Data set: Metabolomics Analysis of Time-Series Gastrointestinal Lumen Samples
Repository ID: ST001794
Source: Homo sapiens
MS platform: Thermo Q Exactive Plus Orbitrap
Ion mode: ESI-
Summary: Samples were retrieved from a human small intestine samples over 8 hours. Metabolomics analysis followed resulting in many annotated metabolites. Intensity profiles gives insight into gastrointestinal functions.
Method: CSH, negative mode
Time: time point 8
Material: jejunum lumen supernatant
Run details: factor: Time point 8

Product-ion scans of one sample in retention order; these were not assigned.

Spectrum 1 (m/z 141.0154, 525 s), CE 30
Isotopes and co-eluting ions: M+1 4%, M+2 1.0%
-----
134.077 999;
93.961 981;
82.891 972;
111.966 968;
121.099 935;
89.070 839;
86.885 831;
77.029 813;
136.993 788
-----

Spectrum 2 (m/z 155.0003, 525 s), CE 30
-----
72.992 999;
95.993 119;
84.389 119;
138.642 118;
73.836 102
-----

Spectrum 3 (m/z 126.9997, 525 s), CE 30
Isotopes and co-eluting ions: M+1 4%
-----
94.895 999;
73.025 997;
76.095 994;
81.044 927;
86.044 912;
124.897 864;
87.879 841;
112.141 828;
125.121 823
-----

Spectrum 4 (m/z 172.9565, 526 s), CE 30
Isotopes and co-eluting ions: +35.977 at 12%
-----
154.946 999;
172.956 194;
76.968 22
-----

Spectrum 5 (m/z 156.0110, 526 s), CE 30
-----
156.011 999;
92.049 483;
79.980 41;
78.972 16
-----

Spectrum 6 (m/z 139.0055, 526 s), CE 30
-----
96.958 999;
139.005 264;
95.690 39
-----

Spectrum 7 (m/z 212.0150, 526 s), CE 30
-----
148.112 999;
146.096 505;
92.049 322;
141.000 311;
136.042 245;
156.011 202;
134.027 52
-----

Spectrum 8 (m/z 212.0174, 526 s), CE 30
-----
148.112 999;
146.096 468;
92.049 321;
141.000 318;
136.042 236;
156.011 209;
134.026 50
-----

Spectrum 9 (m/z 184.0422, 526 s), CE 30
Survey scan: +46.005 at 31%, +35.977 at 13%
-----
184.042 999;
166.032 92;
76.968 42;
94.979 20;
78.984 9;
182.028 9
-----

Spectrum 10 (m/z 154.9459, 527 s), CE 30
-----
154.946 999;
72.991 105;
111.542 16;
87.007 15
-----

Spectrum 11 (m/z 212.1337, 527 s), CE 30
-----
148.112 999;
146.096 512;
141.000 312;
92.049 298;
136.042 254;
156.011 226;
134.027 60
-----

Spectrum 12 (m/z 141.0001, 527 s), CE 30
-----
136.159 999;
115.941 942;
92.924 895;
83.925 816;
126.953 785;
117.076 736;
106.863 728;
121.876 723;
77.926 700;
106.993 693;
100.125 691;
85.115 690;
104.093 689;
131.104 688
-----

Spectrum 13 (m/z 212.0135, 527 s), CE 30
-----
148.112 999;
146.096 473;
141.000 355;
92.049 325;
136.042 233;
156.011 217;
212.011 77;
134.027 56
-----

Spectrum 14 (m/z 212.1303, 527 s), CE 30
-----
148.112 999;
146.096 456;
141.000 292;
92.049 286;
136.042 236;
156.011 215;
134.026 51
-----

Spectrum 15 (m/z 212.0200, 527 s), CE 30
-----
148.112 999;
146.096 459;
141.000 334;
92.049 332;
136.042 223;
156.011 203;
134.026 47
-----

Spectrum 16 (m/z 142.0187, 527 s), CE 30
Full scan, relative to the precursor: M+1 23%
-----
121.419 999;
108.578 971
-----

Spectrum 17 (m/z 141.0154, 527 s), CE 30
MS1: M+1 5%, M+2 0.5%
-----
131.622 999;
79.649 893
-----

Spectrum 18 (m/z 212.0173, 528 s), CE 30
-----
148.112 999;
146.096 489;
141.000 342;
92.049 320;
136.042 253;
156.011 211;
134.026 49
-----

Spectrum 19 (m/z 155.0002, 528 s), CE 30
-----
72.992 999;
73.028 144;
75.891 108
-----

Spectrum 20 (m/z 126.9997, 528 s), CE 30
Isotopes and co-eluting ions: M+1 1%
-----
100.960 999;
95.894 993
-----

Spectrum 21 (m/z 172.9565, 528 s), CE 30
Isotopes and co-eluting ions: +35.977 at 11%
-----
154.946 999;
172.956 205
-----

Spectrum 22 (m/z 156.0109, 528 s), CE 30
-----
156.011 999;
92.049 486;
79.980 31;
78.972 29
-----

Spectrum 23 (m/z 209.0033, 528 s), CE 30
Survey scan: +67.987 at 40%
-----
127.000 999;
141.016 260;
166.983 135;
203.071 50;
84.989 47;
109.874 41;
136.967 40
-----

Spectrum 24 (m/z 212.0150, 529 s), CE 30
-----
148.112 999;
146.096 513;
141.000 361;
92.049 343;
136.042 263;
156.011 261;
134.027 59
-----

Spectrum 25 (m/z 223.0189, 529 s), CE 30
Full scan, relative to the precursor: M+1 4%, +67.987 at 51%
-----
141.015 999;
99.005 42;
141.051 36
-----

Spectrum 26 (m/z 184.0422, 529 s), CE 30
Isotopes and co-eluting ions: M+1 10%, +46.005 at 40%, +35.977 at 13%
-----
184.042 999;
166.031 98;
76.968 58;
94.979 34;
182.026 10;
164.015 9;
89.122 8
-----

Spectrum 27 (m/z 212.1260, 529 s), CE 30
-----
148.112 999;
146.096 469;
141.000 307;
92.049 290;
136.042 225;
156.011 195;
134.027 44
-----

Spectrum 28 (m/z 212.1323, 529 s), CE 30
-----
148.112 999;
146.096 441;
141.000 332;
92.049 295;
156.011 236;
136.042 227;
134.026 53
-----

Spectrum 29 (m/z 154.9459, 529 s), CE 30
-----
154.946 999;
72.992 138;
124.396 12;
78.582 12
-----

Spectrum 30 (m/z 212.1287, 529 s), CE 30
-----
148.112 999;
146.096 449;
141.000 309;
92.049 282;
136.042 217;
156.011 200;
134.026 49
-----

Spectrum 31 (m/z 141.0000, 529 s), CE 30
-----
127.983 999;
93.799 894;
98.033 872
-----

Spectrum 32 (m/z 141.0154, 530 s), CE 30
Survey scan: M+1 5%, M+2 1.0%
-----
103.721 999;
86.335 987;
125.921 954;
77.912 935
-----

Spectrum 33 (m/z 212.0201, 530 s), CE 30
-----
148.112 999;
146.096 433;
92.049 329;
141.000 292;
136.042 245;
156.011 211;
134.027 50
-----

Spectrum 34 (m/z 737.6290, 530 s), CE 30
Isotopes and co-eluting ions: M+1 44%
-----
79.354 999;
151.816 909;
110.865 901;
137.530 898;
174.947 880;
137.594 820
-----

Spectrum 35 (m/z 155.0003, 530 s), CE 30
-----
72.991 999;
73.028 155;
96.657 94;
84.579 91
-----

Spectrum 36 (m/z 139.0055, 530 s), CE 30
-----
96.959 999;
139.005 287;
70.978 36
-----

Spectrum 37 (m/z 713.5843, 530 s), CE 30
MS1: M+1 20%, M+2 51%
-----
440.030 999;
186.632 858;
73.333 820;
165.412 787;
118.558 781
-----

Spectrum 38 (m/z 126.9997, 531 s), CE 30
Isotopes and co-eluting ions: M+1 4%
-----
108.395 999;
72.902 840;
97.378 768
-----

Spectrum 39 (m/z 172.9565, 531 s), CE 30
-----
154.946 999;
172.957 198
-----

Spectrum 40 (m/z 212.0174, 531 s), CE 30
-----
148.112 999;
146.096 445;
141.000 336;
92.049 268;
156.011 218;
136.042 216;
212.014 63;
134.026 51
-----
